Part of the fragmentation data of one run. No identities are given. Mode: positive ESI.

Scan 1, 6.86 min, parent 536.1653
91.057 10
149.045 14
167.056 28
221.084 3
223.064 4
225.043 4
239.095 8
281.050 10
283.030 6
299.061 100
344.977 16
359.029 9
415.037 15
503.108 6

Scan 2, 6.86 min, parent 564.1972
97.101 4
111.044 5
153.055 14
165.055 5
181.050 6
193.123 16
204.088 10
206.083 6
209.117 100
210.121 57
221.117 4
237.112 92
238.116 57
293.174 7
294.177 5
322.311 4
508.408 4
519.476 7

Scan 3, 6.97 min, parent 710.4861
88.022 37
116.053 100
148.025 72
150.041 9
207.102 28
209.117 6
235.097 9
265.180 5
309.278 2
349.238 7
440.195 5
505.388 5
535.473 3
619.531 4
710.484 7

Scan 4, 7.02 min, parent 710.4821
88.022 33
116.053 100
148.025 80
150.041 10
207.102 34
235.097 13
440.193 4
505.388 5
710.482 7

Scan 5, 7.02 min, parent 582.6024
253.263 2
254.248 8
255.232 16
281.295 31
282.279 100
283.263 16
299.305 24
309.326 2
310.310 7
537.536 31

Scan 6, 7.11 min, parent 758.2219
91.057 34
149.045 16
167.056 37
221.084 8
225.043 19
239.095 26
281.050 10
283.030 4
285.009 10
299.061 100
341.017 4
342.997 4
344.977 16
355.070 16
359.029 41
415.037 15
429.089 14
503.108 9

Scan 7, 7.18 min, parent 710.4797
88.022 32
116.053 100
117.091 3
148.025 91
150.041 9
173.153 3
207.102 39
235.096 13
440.192 4
505.388 7
710.482 8

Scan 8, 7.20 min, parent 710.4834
88.022 32
116.053 94
117.091 3
148.025 100
150.041 10
207.102 41
209.153 2
235.097 17
440.196 5
505.391 6
710.487 8

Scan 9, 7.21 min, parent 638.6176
81.069 3
83.085 3
85.101 3
87.080 2
95.086 5
97.100 2
109.101 3
283.263 100
309.278 2
310.311 3
311.294 97
518.464 6
519.468 20
638.613 49

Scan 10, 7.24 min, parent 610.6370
109.101 2
255.232 13
281.295 34
282.279 100
283.263 65
299.305 30
309.326 36
310.310 92
311.293 12
327.337 26
565.567 61

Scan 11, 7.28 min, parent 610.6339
255.232 10
281.295 34
282.279 100
283.263 69
299.305 25
309.326 34
310.310 99
311.294 11
327.337 25
565.567 60

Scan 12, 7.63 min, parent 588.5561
85.101 4
283.263 100
297.279 10
588.552 13

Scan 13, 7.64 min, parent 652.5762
85.101 2
109.101 2
123.117 2
209.154 24
227.201 97
252.231 2
270.242 16
297.278 18
311.294 23
452.410 100
477.393 3
519.470 2

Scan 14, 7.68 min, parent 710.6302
81.070 3
87.044 3
89.060 4
95.085 4
109.102 3
117.091 6
133.086 4
149.096 12
163.112 4
191.106 12
205.159 8
209.118 4
236.150 3
247.169 10
461.401 14
517.385 4
517.461 100
569.504 7

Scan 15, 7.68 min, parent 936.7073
232.206 4
258.221 29
276.232 7
356.199 100
936.703 17

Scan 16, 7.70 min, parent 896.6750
178.159 2
204.175 28
222.186 5
302.151 100
896.674 19

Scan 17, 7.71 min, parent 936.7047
232.206 5
258.222 28
276.232 7
356.199 100
936.706 19

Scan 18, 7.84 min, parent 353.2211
83.060 3
124.087 14
148.087 16
230.140 100

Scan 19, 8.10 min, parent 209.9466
113.918 13
132.060 11
151.039 22
176.981 17
186.966 56
192.102 100

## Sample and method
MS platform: Q-Exactive
Study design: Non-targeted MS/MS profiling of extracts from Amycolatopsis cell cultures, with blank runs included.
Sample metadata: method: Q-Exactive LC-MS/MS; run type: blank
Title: Amycolatopsis Extracts
MassIVE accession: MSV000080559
